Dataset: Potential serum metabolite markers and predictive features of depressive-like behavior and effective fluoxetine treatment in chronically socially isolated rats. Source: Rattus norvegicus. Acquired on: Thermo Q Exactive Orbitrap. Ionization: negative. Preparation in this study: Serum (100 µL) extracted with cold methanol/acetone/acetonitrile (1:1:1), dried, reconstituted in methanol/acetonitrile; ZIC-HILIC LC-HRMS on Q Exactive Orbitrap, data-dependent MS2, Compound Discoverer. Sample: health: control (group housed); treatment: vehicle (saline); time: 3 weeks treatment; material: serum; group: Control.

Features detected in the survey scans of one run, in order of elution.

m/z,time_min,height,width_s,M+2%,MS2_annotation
266.0369,11.43,3.0e6,16,-,
537.9864,11.43,2.9e6,13,-,
605.9740,11.43,2.4e6,13,-,
173.0939,11.43,1.9e6,13,-,C7H13N2O3-
673.9624,11.43,1.8e6,10,-,
767.4046,11.43,1.1e6,13,-,
699.4175,11.43,9.5e5,16,-,
241.0809,11.43,9.1e5,13,-,
665.4236,11.43,8.0e5,10,-,
656.8856,11.54,2.5e7,39,3,
724.8731,11.54,2.0e7,39,3,
792.8606,11.54,1.3e7,39,3,
690.8794,11.54,7.3e6,33,-,
758.8669,11.54,6.1e6,33,-,
622.8917,11.54,5.7e6,39,-,
860.8480,11.54,3.7e6,33,-,
826.8541,11.54,2.9e6,33,-,
657.3871,11.54,1.8e6,36,-,
759.3686,11.54,1.7e6,33,-,
691.3809,11.54,1.5e6,36,-,
793.3623,11.54,1.4e6,33,-,
623.3934,11.54,1.4e6,36,-,
602.9132,11.54,1.1e6,36,-,
534.9254,11.54,1.0e6,39,-,
466.9381,11.54,9.8e5,42,-,
827.3559,11.54,8.5e5,33,-,
554.9038,11.54,7.6e5,33,-,
731.8811,11.54,7.6e5,33,-,
670.9009,11.54,7.1e5,36,-,
589.3990,11.54,7.0e5,33,-,
697.8872,11.54,6.5e5,36,-,
91.0043,11.59,2.0e6,39,-,
80.5443,11.59,7.0e5,33,-,
146.0470,11.70,8.1e6,10,-,
236.0155,11.70,6.6e6,10,-,
304.0026,11.70,4.0e6,10,-,
168.0287,11.70,3.3e6,10,-,
371.9900,11.70,2.8e6,10,-,
214.0339,11.70,2.6e6,10,-,
439.9774,11.70,2.3e6,10,-,
507.9647,11.70,2.2e6,10,-,
575.9524,11.70,1.8e6,10,-,
643.9401,11.70,1.5e6,10,-,
711.9279,11.70,1.2e6,10,-,
779.9151,11.70,8.9e5,10,-,
684.4069,11.70,8.5e5,10,-,
786.3879,11.70,7.4e5,10,-,
718.4004,11.70,6.9e5,10,-,
650.4126,11.70,6.4e5,13,-,
225.0621,11.92,5.6e6,13,1,
484.9989,11.92,2.6e6,10,-,
552.9863,11.92,2.0e6,10,-,
213.0500,11.97,5.2e7,10,1,
281.0367,11.97,1.3e7,13,-,
349.0242,11.97,8.7e6,13,-,
449.0879,11.97,6.2e6,10,-,
417.0117,11.97,4.7e6,13,-,
145.0576,11.97,1.2e6,10,-,
325.1252,11.97,8.9e5,10,-,
145.0630,12.03,2.2e8,13,1,
89.0250,12.03,4.2e7,36,-,
313.1131,12.03,3.2e7,10,-,
127.0526,12.03,1.6e7,13,-,
146.0663,12.03,1.2e7,13,-,
381.1005,12.03,1.0e7,10,-,
128.0366,12.03,9.2e6,13,-,
291.1310,12.03,3.6e6,10,-,
146.0602,12.03,1.7e6,13,-,
257.0757,12.03,1.2e6,13,-,
203.0213,12.03,7.5e5,13,-,
164.0397,12.08,3.9e6,13,-,
232.0263,12.08,1.3e6,13,-,
104.0348,12.08,5.9e5,13,-,
87.0094,12.13,1.5e6,39,-,
216.0493,12.13,5.9e5,20,-,
89.0251,12.19,4.2e7,16,-,
131.0474,12.19,2.5e7,13,1,
172.0237,12.19,6.5e6,16,1,
258.0706,12.19,3.5e6,10,-,
199.0343,12.19,2.4e6,13,6,
113.0371,12.19,2.1e6,13,-,
91.0043,12.19,1.9e6,43,-,
193.0359,12.19,1.1e6,20,-,
114.0210,12.19,1.0e6,10,-,
104.0365,12.24,5.2e7,13,-,
231.0601,12.24,5.1e6,10,-,
74.0249,12.24,3.0e6,13,-,
108.0437,12.24,2.1e6,13,-,
135.0312,12.24,1.5e6,13,-,
188.1048,12.24,1.3e6,13,-,
148.0627,12.24,1.0e6,13,-,
132.0315,12.35,3.3e6,13,-,
203.0681,12.68,1.4e6,13,-,
90.0283,12.68,1.3e6,17,-,
131.0838,12.74,4.7e7,13,-,
174.0892,12.74,3.8e7,13,1,
349.1842,12.74,3.9e6,10,-,
242.0763,12.74,2.3e6,13,-,
91.0043,12.74,2.1e6,20,-,
195.0517,12.74,2.0e6,16,1,C6H11O7-
90.0283,12.74,1.5e6,10,-,
87.0093,12.74,1.4e6,13,-,
371.1660,12.74,1.3e6,13,-,C12H24N6NaO6-
165.0414,12.74,1.2e6,16,1,
135.0312,12.74,1.2e6,13,-,
92.0351,12.79,6.0e5,30,-,
274.1045,13.02,2.3e6,13,-,
214.0492,13.02,7.3e5,14,-,C5H13NO6P-
89.0251,13.13,3.6e7,20,-,
91.0043,13.24,1.9e6,93,-,
253.0501,13.35,1.2e6,13,-,
92.0351,13.46,5.9e5,30,-,
630.8028,13.57,8.8e5,17,-,
775.3620,13.69,6.0e5,13,-,
89.0250,13.74,3.9e7,23,1,
103.0411,13.74,5.8e5,205,-,
87.0094,13.80,1.2e6,13,-,
90.0283,13.85,1.2e6,13,-,
302.1012,13.96,1.0e7,13,2,C9H21NO8P-
242.0804,13.96,3.4e6,13,1,
89.0250,14.02,3.9e7,43,-,
87.0094,14.02,1.2e6,26,-,
201.0388,14.02,5.9e5,26,1,
87.0094,14.40,1.2e6,23,-,
61.9883,14.51,6.2e5,20,-,
89.0251,14.78,3.6e7,33,-,
158.9796,14.78,1.9e6,75,14,
87.0094,14.78,1.2e6,36,-,
61.9883,14.78,6.4e5,56,-,
91.0043,15.06,2.2e6,92,-,
89.0250,15.17,3.4e7,23,-,
186.1256,15.33,9.9e5,16,-,
87.0094,15.44,1.2e6,26,-,
112.9870,15.66,1.9e6,85,-,
87.0094,15.71,1.2e6,16,-,
89.0250,15.77,3.6e7,49,-,
96.9610,15.88,1.1e6,20,-,
91.0043,16.04,2.2e6,33,-,
92.0351,16.04,6.8e5,36,-,
154.0634,16.15,5.5e7,13,-,
163.0745,16.15,9.4e6,13,-,
91.0043,16.15,2.2e6,13,-,
309.1316,16.15,1.3e6,13,-,
110.0737,16.15,7.2e5,13,-,
155.0604,16.15,6.5e5,13,-,
331.1135,16.15,6.0e5,13,-,
87.0094,16.20,1.3e6,53,-,
89.0251,16.26,3.5e7,13,-,
173.1053,16.48,6.4e7,16,-,
89.0250,16.48,3.9e7,20,1,
131.0838,16.48,2.2e7,16,-,
183.1134,16.48,3.5e6,16,-,
91.0043,16.48,2.2e6,13,-,
347.2159,16.48,2.0e6,10,-,
156.0790,16.48,1.5e6,16,-,
219.1103,16.48,1.2e6,16,-,
393.2216,16.48,1.2e6,10,-,
567.3331,16.48,1.0e6,13,-,
174.1027,16.48,9.0e5,16,-,
241.0921,16.48,8.7e5,16,-,
138.0946,16.48,7.4e5,16,-,
521.3272,16.48,6.1e5,10,-,
92.0351,16.53,6.9e5,16,-,
89.0250,16.59,3.9e7,13,1,
168.0788,16.64,4.9e6,13,-,
112.9870,16.86,2.0e6,202,-,
87.0094,16.86,1.2e6,36,-,
225.0997,16.86,6.9e5,13,-,Carnosine; C9H14N4O3 [M-H]-
89.0250,16.92,3.8e7,16,-,
145.0993,16.92,7.7e6,13,-,
91.0043,16.92,2.2e6,36,-,
92.0351,16.92,7.4e5,30,-,
89.0251,17.14,3.3e7,23,-,
89.0250,17.25,3.8e7,30,-,
131.0838,17.25,1.1e6,13,-,
91.0043,17.58,2.6e6,26,-,
89.0250,17.91,3.7e7,43,-,
87.0094,17.96,1.2e6,67,-,
92.0350,18.02,6.7e5,20,-,
307.1512,18.13,1.9e6,13,2,C12H23N2O7-
89.0250,18.35,3.6e7,23,-,
89.0251,18.74,3.5e7,17,-,
87.0094,19.01,1.2e6,56,-,
89.0250,19.07,3.5e7,26,-,
91.0043,19.18,2.5e6,33,-,
89.0250,19.51,3.5e7,30,-,
87.0094,19.51,1.2e6,20,-,
92.0351,19.51,7.4e5,73,-,
89.0252,19.78,3.2e7,17,-,
87.0094,19.84,1.2e6,13,-,
91.0043,19.89,2.4e6,20,-,
92.0351,19.89,7.3e5,20,-,
174.9569,20.00,4.7e6,17,-,
174.9570,20.17,4.6e6,23,1,
91.0043,20.17,2.2e6,20,-,
87.0094,20.17,1.2e6,13,-,
89.0250,20.22,3.4e7,20,-,
91.0044,20.61,2.7e6,26,-,
89.0250,20.77,3.4e7,16,-,
90.0284,20.94,1.1e6,10,-,
